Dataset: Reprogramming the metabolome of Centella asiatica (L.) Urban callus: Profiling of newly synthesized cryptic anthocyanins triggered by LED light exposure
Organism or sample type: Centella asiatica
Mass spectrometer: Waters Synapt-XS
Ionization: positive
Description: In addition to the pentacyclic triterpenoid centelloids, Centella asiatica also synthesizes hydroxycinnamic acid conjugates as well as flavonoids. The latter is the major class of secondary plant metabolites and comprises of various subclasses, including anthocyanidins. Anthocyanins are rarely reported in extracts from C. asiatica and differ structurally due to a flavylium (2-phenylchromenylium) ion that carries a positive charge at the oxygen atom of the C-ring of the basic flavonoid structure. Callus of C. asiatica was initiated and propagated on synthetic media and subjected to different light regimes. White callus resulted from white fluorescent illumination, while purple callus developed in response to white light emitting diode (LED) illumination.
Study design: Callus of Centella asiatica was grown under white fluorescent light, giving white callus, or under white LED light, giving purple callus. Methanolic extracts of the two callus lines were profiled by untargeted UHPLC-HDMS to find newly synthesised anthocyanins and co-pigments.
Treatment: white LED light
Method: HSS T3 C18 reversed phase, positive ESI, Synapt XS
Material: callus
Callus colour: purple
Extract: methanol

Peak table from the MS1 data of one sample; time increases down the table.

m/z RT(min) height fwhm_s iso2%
354.316 12.06 4.6e2 18 -
165.128 12.07 2.6e2 7 -
337.265 12.07 2.0e2 2 -
170.112 12.07 1.9e2 16 -
557.294 12.07 2.2e2 2 -
207.148 12.08 1.8e2 2 -
295.254 12.08 1.8e2 7 -
359.273 12.08 2.6e2 3 -
170.111 12.09 1.9e2 5 -
557.328 12.11 3.5e2 1 -
337.266 12.12 2.2e2 2 -
224.149 12.12 3.5e2 6 -
174.143 12.12 2.9e2 9 -
225.158 12.12 2.2e2 1 -
194.135 12.13 2.6e2 14 -
229.165 12.14 2.8e2 3 -
200.007 12.14 2.0e2 20 -
297.266 12.16 2.1e2 5 -
351.243 12.16 2.0e2 6 -
225.158 12.16 1.9e2 2 -
359.272 12.17 2.6e2 2 -
229.161 12.19 2.2e2 8 -
307.126 12.20 2.5e2 2 -
337.261 12.20 2.0e2 5 -
359.275 12.21 3.2e2 5 -
248.191 12.21 2.7e2 25 -
321.268 12.21 1.8e2 2 -
244.141 12.21 1.8e2 3 -
359.269 12.23 3.2e2 3 -
297.267 12.24 2.3e2 6 -
158.110 12.24 2.2e2 5 -
229.165 12.26 2.3e2 2 -
359.273 12.27 3.0e2 5 -
337.259 12.27 1.9e2 2 -
354.321 12.30 3.4e2 2 -
290.294 12.31 2.7e2 2 -
170.112 12.32 2.0e2 6 -
158.111 12.32 1.8e2 3 -
337.259 12.33 1.9e2 2 -
229.163 12.35 2.6e2 6 -
351.245 12.35 2.2e2 5 -
359.270 12.35 2.7e2 2 -
281.274 12.35 1.9e2 6 -
297.269 12.36 2.4e2 3 -
224.150 12.36 3.4e2 3 -
219.197 12.36 3.9e2 2 -
194.134 12.36 2.2e2 3 -
354.317 12.37 4.5e2 23 -
280.122 12.37 4.0e2 3 -
311.250 12.37 1.9e2 3 -
199.197 12.39 2.7e2 18 -
165.131 12.39 2.4e2 3 -
337.264 12.39 1.9e2 8 -
319.245 12.40 1.9e2 2 -
187.141 12.42 3.5e2 2 -
297.265 12.43 2.3e2 1 -
170.112 12.43 2.0e2 6 -
279.187 12.44 2.6e2 3 -
279.184 12.44 2.8e2 6 -
199.196 12.44 2.5e2 3 -
229.163 12.46 3.2e2 3 -
280.122 12.47 3.6e2 6 -
359.273 12.47 3.7e2 9 -
174.144 12.47 2.7e2 16 -
225.154 12.47 2.0e2 5 -
351.242 12.47 2.1e2 8 -
224.148 12.48 4.1e2 21 -
199.199 12.48 1.8e2 2 -
342.126 12.49 1.8e2 5 -
297.271 12.50 2.4e2 3 -
288.276 12.50 2.5e2 2 -
224.146 12.51 3.0e2 3 -
337.262 12.51 2.4e2 8 -
297.268 12.51 2.3e2 3 -
244.250 12.51 2.1e2 1 -
194.136 12.52 2.8e2 25 -
319.249 12.52 2.1e2 2 -
170.112 12.53 2.2e2 19 -
339.208 12.53 2.2e2 1 -
248.189 12.53 2.6e2 1 -
158.111 12.53 2.5e2 3 -
224.151 12.54 4.1e2 2 -
199.194 12.54 2.4e2 3 -
225.159 12.54 2.0e2 4 -
250.200 12.54 3.3e2 2 -
194.138 12.55 3.1e2 2 -
165.131 12.55 3.1e2 3 -
187.142 12.55 3.2e2 2 -
229.162 12.56 3.0e2 10 -
214.274 12.56 2.2e2 2 -
280.121 12.57 3.6e2 5 -
337.268 12.60 2.5e2 5 -
158.111 12.60 2.0e2 7 -
224.149 12.62 3.9e2 12 -
198.202 12.62 2.6e2 3 -
230.162 12.62 2.3e2 8 -
376.338 12.62 1.8e2 2 -
165.129 12.63 3.1e2 34 -
279.181 12.63 2.0e2 2 -
311.253 12.63 2.0e2 2 -
313.263 12.64 2.6e2 3 -
311.245 12.64 2.0e2 2 -
353.264 12.65 1.8e2 3 -
319.255 12.65 2.2e2 6 -
342.131 12.66 2.8e2 4 -
301.102 12.67 2.3e2 3 -
359.277 12.68 3.0e2 2 -
240.255 12.68 2.7e2 2 -
297.268 12.68 2.5e2 14 -
342.134 12.68 2.8e2 1 -
337.263 12.68 2.4e2 5 -
229.163 12.68 2.3e2 2 -
225.152 12.68 2.2e2 8 -
255.181 12.70 3.0e2 2 -
229.158 12.71 3.1e2 3 -
248.189 12.71 3.0e2 2 -
166.112 12.71 2.9e2 17 -
281.272 12.71 2.1e2 9 -
342.130 12.72 2.1e2 2 -
225.157 12.72 2.1e2 4 -
342.140 12.73 1.9e2 3 -
256.321 12.73 1.9e2 2 -
248.193 12.73 3.0e2 14 -
420.372 12.73 2.0e2 1 -
297.268 12.74 2.5e2 14 -
166.113 12.74 2.1e2 5 -
420.363 12.75 1.9e2 1 -
224.151 12.75 3.2e2 4 -
337.266 12.76 2.8e2 2 -
230.163 12.76 2.1e2 2 -
359.276 12.76 3.3e2 1 -
342.127 12.77 2.0e2 1 -
359.270 12.78 3.6e2 5 -
199.197 12.78 2.3e2 1 -
280.123 12.80 3.4e2 2 -
297.269 12.80 2.5e2 4 -
199.200 12.80 3.1e2 3 -
319.260 12.80 1.9e2 2 -
224.153 12.81 2.8e2 2 -
225.154 12.81 2.0e2 1 -
187.144 12.81 3.9e2 11 -
298.299 12.82 2.7e2 3 -
166.111 12.82 2.6e2 2 -
318.320 12.83 3.9e2 3 -
337.264 12.83 3.3e2 9 -
194.133 12.84 2.6e2 5 -
354.319 12.85 4.7e2 9 -
443.271 12.85 3.0e2 3 -
354.315 12.86 5.0e2 4 -
351.242 12.86 2.3e2 4 -
224.149 12.87 4.1e2 15 -
170.112 12.87 2.1e2 14 -
230.165 12.87 2.0e2 4 -
319.252 12.87 2.5e2 10 -
158.108 12.88 1.8e2 3 -
297.267 12.88 2.9e2 13 -
199.196 12.88 2.8e2 11 -
319.256 12.89 2.4e2 4 -
199.205 12.89 1.9e2 3 -
230.162 12.89 2.1e2 7 -
359.271 12.91 4.4e2 5 -
335.246 12.91 2.0e2 2 -
743.414 12.91 2.0e2 2 -
166.114 12.91 2.1e2 5 -
367.278 12.92 4.8e2 3 -
166.109 12.92 1.8e2 2 -
298.294 12.92 1.9e2 3 -
158.111 12.93 2.2e2 9 -
342.133 12.93 2.7e2 5 -
351.246 12.93 1.9e2 21 -
281.275 12.93 1.9e2 2 -
297.272 12.94 3.0e2 4 -
319.254 12.94 2.8e2 2 -
280.120 12.94 3.5e2 5 -
166.115 12.94 2.1e2 1 -
295.253 12.95 2.0e2 4 -
354.318 12.95 4.4e2 7 -
217.126 12.95 1.8e2 1 -
280.125 12.96 3.1e2 2 -
319.250 12.96 2.5e2 1 -
242.305 12.97 3.7e2 7 -
281.268 12.99 1.8e2 2 -
280.121 12.99 3.4e2 6 -
351.240 13.00 1.8e2 2 -
342.136 13.00 2.0e2 4 -
359.280 13.02 3.3e2 2 -
230.159 13.02 1.8e2 3 -
319.253 13.02 2.1e2 1 -
281.289 13.03 4.2e2 2 -
351.245 13.03 2.0e2 1 -
199.195 13.03 2.5e2 2 -
194.133 13.04 2.4e2 8 -
367.279 13.04 2.6e2 2 -
337.262 13.05 2.4e2 4 -
348.307 13.06 1.8e2 1 -
370.290 13.07 3.1e2 2 -
319.254 13.07 2.1e2 10 -
370.283 13.07 3.4e2 2 -
177.070 13.07 1.9e2 2 -
351.242 13.07 1.8e2 1 -
280.117 13.08 3.4e2 1 -
359.273 13.09 4.2e2 11 -
224.149 13.09 3.6e2 9 -
242.305 13.09 3.3e2 4 -
282.308 13.09 2.5e2 2 -
335.247 13.10 1.9e2 5 -
194.135 13.10 2.3e2 8 -
367.279 13.10 2.2e2 2 -
351.248 13.10 2.1e2 5 -
279.257 13.10 2.1e2 3 -
174.144 13.11 3.1e2 33 -
166.114 13.11 3.0e2 12 -
206.209 13.12 2.6e2 2 -
199.200 13.12 2.3e2 8 -
297.270 13.12 2.6e2 2 -
414.320 13.12 2.6e2 2 -
170.111 13.12 2.2e2 9 -
248.191 13.13 3.5e2 15 -
337.261 13.13 2.6e2 2 -
342.128 13.13 2.0e2 3 -
225.154 13.14 1.8e2 2 -
230.163 13.15 2.7e2 6 -
337.265 13.15 2.6e2 6 -
242.307 13.15 3.0e2 3 -
351.240 13.15 2.0e2 2 -
199.197 13.16 2.3e2 5 -
335.241 13.16 1.8e2 3 -
318.323 13.16 2.8e2 3 -
297.269 13.17 3.3e2 6 -
337.255 13.17 2.0e2 3 -
297.261 13.18 2.0e2 2 -
436.362 13.19 1.9e2 2 -
170.115 13.19 1.9e2 5 -
280.122 13.20 4.1e2 6 -
166.115 13.21 2.6e2 6 -
187.143 13.21 4.0e2 35 -
359.274 13.23 3.9e2 3 -
319.251 13.24 2.8e2 3 -
170.112 13.24 2.4e2 8 -
342.131 13.24 2.6e2 11 -
335.245 13.24 2.0e2 6 -
165.129 13.25 4.1e2 25 -
229.162 13.25 3.6e2 22 -
575.549 13.25 2.0e2 6 -
194.136 13.26 2.6e2 7 -
199.199 13.26 2.4e2 3 -
187.146 13.26 3.2e2 2 -
337.272 13.26 2.5e2 3 -
337.259 13.26 1.9e2 1 -
224.150 13.27 3.6e2 5 -
248.192 13.28 4.0e2 10 -
297.266 13.28 2.4e2 3 -
351.246 13.28 2.2e2 8 -
311.213 13.28 2.5e2 2 -
282.305 13.29 3.4e2 1 -
575.553 13.29 1.8e2 3 -
158.167 13.29 2.6e2 8 -
225.157 13.29 2.0e2 2 -
354.317 13.30 5.7e2 23 -
158.111 13.30 2.4e2 6 -
199.200 13.31 1.9e2 2 -
174.143 13.31 2.8e2 16 -
242.305 13.32 3.3e2 9 -
199.195 13.33 2.5e2 2 -
217.125 13.33 2.3e2 3 -
297.271 13.34 2.6e2 5 -
337.264 13.34 2.8e2 4 -
327.034 13.34 2.3e2 3 -
224.147 13.35 3.5e2 5 -
170.112 13.35 2.4e2 8 -
194.138 13.36 2.5e2 3 -
335.248 13.37 5.2e2 4 -
242.312 13.37 2.3e2 2 -
281.272 13.37 2.1e2 11 -
330.291 13.37 2.0e2 3 -
295.250 13.38 2.6e2 3 -
256.324 13.38 4.9e2 2 -
166.112 13.38 2.5e2 11 -
229.164 13.40 3.0e2 3 -
297.273 13.40 2.6e2 2 -
225.154 13.40 2.1e2 10 -
170.112 13.41 2.7e2 8 -
337.262 13.41 1.8e2 3 -
199.202 13.42 2.2e2 1 -
199.198 13.42 2.7e2 16 -
359.272 13.42 4.8e2 12 -
280.121 13.42 3.3e2 16 -
423.277 13.42 2.7e2 2 -
210.114 13.43 4.3e2 3 -
224.150 13.44 3.0e2 5 -
297.270 13.44 2.5e2 2 -
284.320 13.45 2.4e2 2 -
194.134 13.46 2.7e2 15 -
171.165 13.46 5.6e2 25 -
229.162 13.47 4.2e2 7 -
248.193 13.47 3.6e2 6 -
158.168 13.47 2.3e2 7 -
206.154 13.47 2.0e2 2 -
367.240 13.47 1.9e2 3 -
217.132 13.47 1.8e2 3 -
242.306 13.48 2.3e2 4 -
297.266 13.48 2.1e2 1 -
187.143 13.49 3.6e2 11 -
230.160 13.49 2.8e2 3 -
337.263 13.49 2.3e2 6 -
280.122 13.50 4.0e2 10 -
224.149 13.51 3.5e2 18 -
281.270 13.51 2.0e2 4 -
304.325 13.52 2.4e2 1 -
393.324 13.52 3.9e2 2 -
158.110 13.52 2.7e2 4 -
230.163 13.52 2.3e2 5 -
575.560 13.52 2.2e2 6 -
158.168 13.52 1.9e2 3 -
575.548 13.52 2.1e2 5 -
351.244 13.53 2.2e2 2 -
194.139 13.53 2.0e2 2 -
377.288 13.53 1.9e2 2 -
229.158 13.54 2.4e2 1 -
230.159 13.54 2.2e2 3 -
319.252 13.55 2.6e2 17 -
194.134 13.57 2.3e2 2 -
207.143 13.57 2.0e2 4 -
166.112 13.58 3.0e2 13 -
242.305 13.58 2.5e2 4 -
335.248 13.60 3.4e2 3 -
337.263 13.60 2.6e2 2 -
301.098 13.60 1.9e2 3 -
229.162 13.61 4.0e2 3 -
321.264 13.62 2.0e2 1 -
575.568 13.63 2.2e2 4 -
371.360 13.63 5.3e2 2 -
423.238 13.64 5.7e2 2 -
283.288 13.64 2.3e2 9 -
268.288 13.64 2.2e2 2 -
207.140 13.64 1.8e2 2 -
230.160 13.65 2.8e2 11 -
194.135 13.65 2.7e2 14 -
337.262 13.65 2.3e2 2 -
344.345 13.65 3.8e2 2 -
187.144 13.65 4.8e2 43 -
281.274 13.65 2.1e2 6 -
351.242 13.67 2.0e2 5 -
280.119 13.68 3.4e2 3 -
242.305 13.68 2.8e2 4 -
457.442 13.68 2.4e2 3 -
575.555 13.68 3.3e2 17 -
457.435 13.68 2.1e2 2 -
301.096 13.71 2.0e2 8 -
199.196 13.71 2.8e2 7 -
337.269 13.71 1.9e2 3 -
342.133 13.72 2.9e2 8 -
297.269 13.73 2.7e2 8 -
225.154 13.73 1.9e2 5 -
248.191 13.74 4.3e2 16 -
242.307 13.74 2.9e2 6 -
337.260 13.75 2.0e2 2 -
230.166 13.75 1.9e2 2 -
575.542 13.76 2.7e2 2 -
199.201 13.77 2.6e2 4 -
330.291 13.77 2.3e2 2 -
267.292 13.78 2.3e2 13 -
295.252 13.79 4.7e2 3 -
281.271 13.79 2.2e2 8 -
355.323 13.79 1.8e2 2 -
199.197 13.79 2.8e2 3 -
283.286 13.80 2.6e2 2 -
217.124 13.80 2.0e2 9 -
242.144 13.80 1.8e2 2 -
342.131 13.80 3.0e2 4 -
158.169 13.81 2.0e2 20 -
280.120 13.82 3.0e2 3 -
575.543 13.82 1.9e2 3 -
174.144 13.83 3.1e2 35 -
337.262 13.83 2.6e2 3 -
280.122 13.84 3.5e2 16 -
301.100 13.84 2.0e2 9 -
158.109 13.85 2.0e2 2 -
435.399 13.85 1.9e2 5 -
242.143 13.85 3.2e2 3 -
225.154 13.85 2.5e2 7 -
194.136 13.85 2.5e2 3 -
279.182 13.85 1.8e2 4 -
283.286 13.86 2.8e2 10 -
217.123 13.86 2.0e2 8 -
319.251 13.87 2.4e2 10 -
709.551 13.87 1.9e2 6 -
337.262 13.87 2.5e2 1 -
288.280 13.88 3.7e2 3 -
170.111 13.89 3.1e2 3 -
248.189 13.89 3.6e2 1 -
166.113 13.89 3.2e2 21 -
342.131 13.89 2.7e2 5 -
242.141 13.90 3.2e2 4 -
435.393 13.90 2.0e2 3 -
498.413 13.90 1.9e2 6 -
297.266 13.90 2.3e2 4 -
242.307 13.91 2.4e2 5 -
281.272 13.91 2.1e2 3 -
301.103 13.91 1.8e2 2 -
